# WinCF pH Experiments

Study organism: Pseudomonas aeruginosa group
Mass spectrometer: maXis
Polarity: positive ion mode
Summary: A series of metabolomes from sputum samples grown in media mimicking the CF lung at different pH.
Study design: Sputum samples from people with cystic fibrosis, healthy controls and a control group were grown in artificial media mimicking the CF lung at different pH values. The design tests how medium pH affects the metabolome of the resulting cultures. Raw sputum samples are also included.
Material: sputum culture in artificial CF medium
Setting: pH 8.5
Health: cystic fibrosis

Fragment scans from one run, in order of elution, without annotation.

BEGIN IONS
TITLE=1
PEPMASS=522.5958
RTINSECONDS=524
522.5953 999
506.5466 104
504.5218 137
362.3169 93
354.2126 90
347.9591 94
271.2824 94
270.3076 93
264.2727 104
255.1591 116
252.9539 118
251.2149 91
203.1266 93
193.1052 120
184.0729 197
139.1146 88
118.0842 102
107.0835 90
END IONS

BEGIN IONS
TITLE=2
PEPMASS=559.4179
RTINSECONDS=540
559.4175 999
556.2984 109
517.3252 341
515.3224 109
459.3861 117
442.3266 113
345.2204 118
268.1385 108
267.0264 108
227.2018 117
227.1089 126
212.2124 122
195.0011 178
160.0238 106
139.0911 113
131.0317 120
95.0850 147
89.0563 104
END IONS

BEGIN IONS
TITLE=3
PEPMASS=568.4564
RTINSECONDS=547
568.4561 525
485.3821 162
408.2354 139
401.3446 143
347.2954 160
312.3445 147
309.2851 149
300.3143 154
298.3100 999
286.3066 203
238.2514 149
184.0780 162
178.8139 156
178.0943 137
138.0661 154
133.0807 169
118.0819 154
111.0653 179
END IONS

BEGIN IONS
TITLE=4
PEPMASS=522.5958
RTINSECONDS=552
522.5960 999
521.0778 34
519.4207 40
506.5540 34
372.8845 37
345.8076 32
284.2868 31
283.2618 38
282.2758 65
279.9012 34
270.2766 60
259.2808 37
184.0716 46
169.1161 32
165.0873 34
149.1384 31
111.1134 34
86.0947 37
END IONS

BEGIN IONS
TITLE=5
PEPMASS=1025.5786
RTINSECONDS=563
1023.7527 135
1023.6828 135
740.6722 151
725.5613 196
703.5826 132
552.3951 156
542.5165 132
427.3015 143
367.1382 174
366.1864 233
366.1393 999
283.0129 140
263.1298 143
227.2018 172
205.0860 222
204.0871 386
193.1216 137
168.0614 164
END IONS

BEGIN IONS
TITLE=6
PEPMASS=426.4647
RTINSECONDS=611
426.4677 999
324.3332 201
324.2455 139
288.2400 149
275.1921 139
246.2706 137
231.0923 139
228.2665 163
226.2564 151
180.1774 163
170.1495 153
163.1494 160
151.1436 156
151.0722 177
149.0729 151
109.0964 146
107.0484 137
93.0643 137
END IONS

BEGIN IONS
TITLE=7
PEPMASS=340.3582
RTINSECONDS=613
340.3581 999
314.7528 101
296.1510 82
284.2886 107
270.3080 87
248.2530 77
245.1900 80
240.2320 242
240.0133 84
222.0660 91
211.0937 87
184.0758 105
182.1122 84
133.0994 90
112.1050 92
109.1008 75
103.0272 72
88.0738 91
END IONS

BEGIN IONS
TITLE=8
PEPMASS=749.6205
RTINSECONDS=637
749.6270 43
746.5850 42
606.5519 51
605.5487 158
604.5413 85
387.2880 59
361.2741 101
294.3333 47
269.2203 58
267.2636 46
185.0753 112
184.1005 90
184.0733 999
167.0960 42
124.9971 100
119.0821 50
109.0985 62
89.0620 40
END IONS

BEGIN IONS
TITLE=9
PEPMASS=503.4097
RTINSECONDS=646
503.4133 632
501.4218 999
500.5016 598
466.5033 495
461.2587 563
418.3789 478
377.1889 538
268.3014 589
262.2311 470
261.1763 487
137.1312 512
135.1134 538
134.9702 572
125.0733 478
120.0603 538
118.0842 563
107.0548 973
104.0668 538
END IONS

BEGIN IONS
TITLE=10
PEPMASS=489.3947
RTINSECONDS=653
487.5202 536
487.4217 642
486.5215 357
475.1999 441
457.4169 363
451.3328 519
433.3220 608
405.3306 999
340.3487 357
242.3008 424
226.2236 357
166.0932 368
155.0097 357
136.0929 385
124.0865 402
120.0823 491
118.0844 368
98.0663 380
END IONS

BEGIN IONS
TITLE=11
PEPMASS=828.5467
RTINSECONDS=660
810.6796 91
766.5649 75
664.4559 81
607.3935 100
282.2745 90
185.0727 94
184.0733 945
168.1100 111
167.1022 153
167.0883 79
167.0818 94
166.1295 123
166.0975 999
165.1125 577
163.0953 101
124.0840 192
111.0465 86
60.9829 87
END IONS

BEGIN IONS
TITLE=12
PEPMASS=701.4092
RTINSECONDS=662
701.4098 999
663.6397 162
663.4514 193
606.5392 183
605.5401 217
353.3819 159
340.3069 164
339.2927 170
337.2843 215
326.2816 228
313.2722 159
281.2829 180
221.1568 172
217.2045 167
192.0703 175
184.0712 999
135.1168 302
123.1111 159
END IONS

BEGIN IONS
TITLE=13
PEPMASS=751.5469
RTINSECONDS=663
748.6016 383
664.4599 286
663.4521 450
607.5848 134
607.3898 617
606.5541 134
552.3260 208
551.3284 411
496.2595 127
184.0719 999
168.0143 125
161.0941 125
133.1058 144
125.1309 134
123.1133 130
109.0967 119
89.1050 137
86.1039 161
END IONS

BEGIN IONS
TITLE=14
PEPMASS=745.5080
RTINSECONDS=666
742.5849 89
686.4313 95
685.4421 87
663.4512 228
607.3911 246
605.5451 282
603.5311 461
576.5352 100
552.3192 90
551.3356 143
495.2700 90
308.2995 111
184.0728 999
127.1088 86
86.0922 132
84.0777 118
83.0550 203
80.0477 175
END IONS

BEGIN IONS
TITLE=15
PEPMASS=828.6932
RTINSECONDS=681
825.6168 100
810.6777 120
771.5080 97
744.4901 94
649.6318 191
648.6294 155
632.6258 253
631.6175 172
630.6198 191
282.2780 135
264.2673 525
185.0712 163
184.0715 999
174.1450 101
166.1007 110
165.1101 251
125.0753 95
124.0836 103
END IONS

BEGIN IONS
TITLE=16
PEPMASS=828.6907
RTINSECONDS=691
810.6862 286
689.6416 149
651.3913 127
650.6439 175
649.6903 166
648.6298 406
632.6293 244
631.6274 417
630.6213 605
618.6165 170
506.2647 136
384.3847 252
366.3760 147
282.2780 211
265.2733 306
264.3214 136
264.2675 711
184.0732 999
END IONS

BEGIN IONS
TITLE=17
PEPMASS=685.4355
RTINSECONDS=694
685.4376 999
683.4363 153
644.6022 101
609.4060 126
552.3274 109
545.3773 93
497.5153 95
494.5712 93
371.2594 95
358.1593 96
339.2853 95
272.3081 103
249.1523 111
241.1877 111
166.0938 104
124.0847 118
118.0842 111
97.0980 93
END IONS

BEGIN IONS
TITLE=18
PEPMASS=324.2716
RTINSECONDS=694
324.2733 999
322.1875 112
299.1548 112
282.2411 108
260.8135 100
254.1250 134
221.1247 96
206.1608 136
203.1379 100
201.0411 172
186.2231 116
185.1018 98
184.0917 154
177.1777 98
170.0719 104
153.1268 106
112.0173 124
99.0105 230
END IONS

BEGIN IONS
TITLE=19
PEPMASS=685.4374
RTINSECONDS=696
685.4410 999
683.6207 174
682.6332 143
682.5366 183
608.3851 150
593.4600 157
585.4986 150
379.3928 150
333.2165 148
263.2365 148
178.1237 176
177.1117 162
156.1451 160
147.0511 145
139.0748 145
135.1158 152
124.0883 162
109.0986 164
END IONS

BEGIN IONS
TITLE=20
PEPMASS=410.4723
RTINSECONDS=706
410.4724 999
408.4374 118
355.3103 90
313.3225 96
312.3488 94
307.1048 90
257.9232 97
244.1329 90
217.2024 94
213.0884 128
207.1127 91
186.2180 112
184.0736 201
121.0667 90
116.0605 94
111.0635 110
101.0654 94
86.0987 102
END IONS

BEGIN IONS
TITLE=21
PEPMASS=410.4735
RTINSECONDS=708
410.4713 999
321.2751 100
312.3250 160
280.2380 98
270.2828 93
261.0932 93
242.2882 148
242.2480 172
191.1079 97
186.0932 95
183.0630 100
148.1379 95
132.0968 97
124.0817 184
113.1048 95
106.0658 137
101.0653 102
98.1076 102
END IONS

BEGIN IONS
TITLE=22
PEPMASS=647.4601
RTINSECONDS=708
647.4617 640
645.5379 208
645.4858 211
644.5893 216
630.5972 176
441.2943 241
432.4376 156
420.3007 163
320.2391 168
303.1324 168
300.2701 163
282.3250 188
268.3050 156
265.2759 193
264.2684 999
262.2608 211
130.1596 171
101.0673 166
END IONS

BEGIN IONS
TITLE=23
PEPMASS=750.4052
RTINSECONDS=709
748.5790 36
747.5240 30
713.3868 39
712.3834 203
711.3826 485
710.3841 360
709.5272 29
709.3805 999
694.3541 30
653.3113 29
606.5520 44
605.5446 39
333.1797 32
221.2280 28
205.1884 26
186.1253 28
185.0764 26
184.0738 227
END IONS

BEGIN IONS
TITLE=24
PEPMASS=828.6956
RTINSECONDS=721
826.6551 192
811.6757 280
810.6912 147
649.6222 155
648.6265 519
633.6440 220
631.6227 141
630.6188 632
619.6104 155
552.5236 127
384.3907 147
283.2802 129
265.2744 182
264.2702 646
217.1529 137
184.0736 999
135.8729 157
95.0835 135
END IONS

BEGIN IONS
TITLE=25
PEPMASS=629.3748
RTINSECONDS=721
629.3734 999
627.5931 122
620.5923 125
584.4889 122
583.4536 138
504.1453 159
482.4471 131
431.3108 122
425.3906 159
338.2839 125
299.1592 140
278.2654 140
274.1228 168
247.1616 140
195.1443 159
163.0004 154
124.0864 120
107.0819 170
END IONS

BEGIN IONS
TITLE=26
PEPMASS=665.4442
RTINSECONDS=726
663.7637 118
663.4976 166
631.6235 127
629.6066 107
628.6034 114
551.3326 120
495.2700 262
311.2864 97
292.3042 159
283.2823 161
282.2761 218
278.2842 131
265.2713 313
264.2676 999
252.2685 364
247.0606 97
97.0999 101
87.0400 112
END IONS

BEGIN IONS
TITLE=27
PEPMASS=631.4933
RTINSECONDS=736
631.4911 999
629.5714 511
629.5403 358
629.4585 214
628.5736 271
598.5060 223
588.5977 207
371.3701 207
349.2335 281
335.1819 220
319.2221 262
288.3177 255
282.3277 233
282.2743 204
265.1554 201
198.2267 204
130.1026 211
118.0862 207
END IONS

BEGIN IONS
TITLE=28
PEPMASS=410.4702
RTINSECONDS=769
410.4701 999
345.2533 87
324.3636 101
303.1938 86
282.1638 87
270.3105 81
251.0948 90
218.2312 105
195.1016 101
186.2258 128
179.0664 83
166.0106 89
141.1097 81
132.1055 90
124.0858 83
119.0819 90
111.1490 93
107.0875 113
END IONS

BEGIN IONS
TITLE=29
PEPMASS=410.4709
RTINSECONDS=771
410.4711 999
392.2845 160
370.3210 134
313.1844 127
282.2707 130
264.2722 123
221.1835 145
197.1226 138
186.1821 123
186.0899 132
184.0755 165
179.0717 162
172.0736 130
158.1510 307
137.0588 143
119.0841 138
118.0840 147
102.0707 123
END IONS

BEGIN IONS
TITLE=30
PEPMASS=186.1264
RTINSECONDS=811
154.9450 132
148.0844 125
128.9621 342
126.9659 223
125.0199 112
124.0843 148
118.9640 333
118.0517 108
117.9761 209
116.9687 999
115.9780 113
108.0690 113
107.0575 182
102.9584 160
101.9644 101
98.9685 199
97.8870 101
84.9557 240
END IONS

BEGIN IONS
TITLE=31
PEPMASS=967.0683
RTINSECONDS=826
923.0165 388
922.0110 999
899.4030 162
878.9891 122
841.7166 98
821.7756 110
819.6712 95
806.7470 91
784.3657 95
759.3384 89
755.2958 103
633.8015 95
615.3763 100
613.7599 116
373.2188 101
367.7437 140
260.8903 101
247.9079 110
END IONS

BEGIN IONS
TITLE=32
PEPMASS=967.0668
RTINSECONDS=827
938.9899 138
923.0183 539
922.9237 101
922.0148 999
824.4017 115
776.8959 152
764.2983 138
761.1472 128
738.7528 117
569.0859 117
488.8670 101
337.1501 126
334.8982 93
312.8822 89
288.9831 105
275.9579 101
266.9029 117
214.9052 99
END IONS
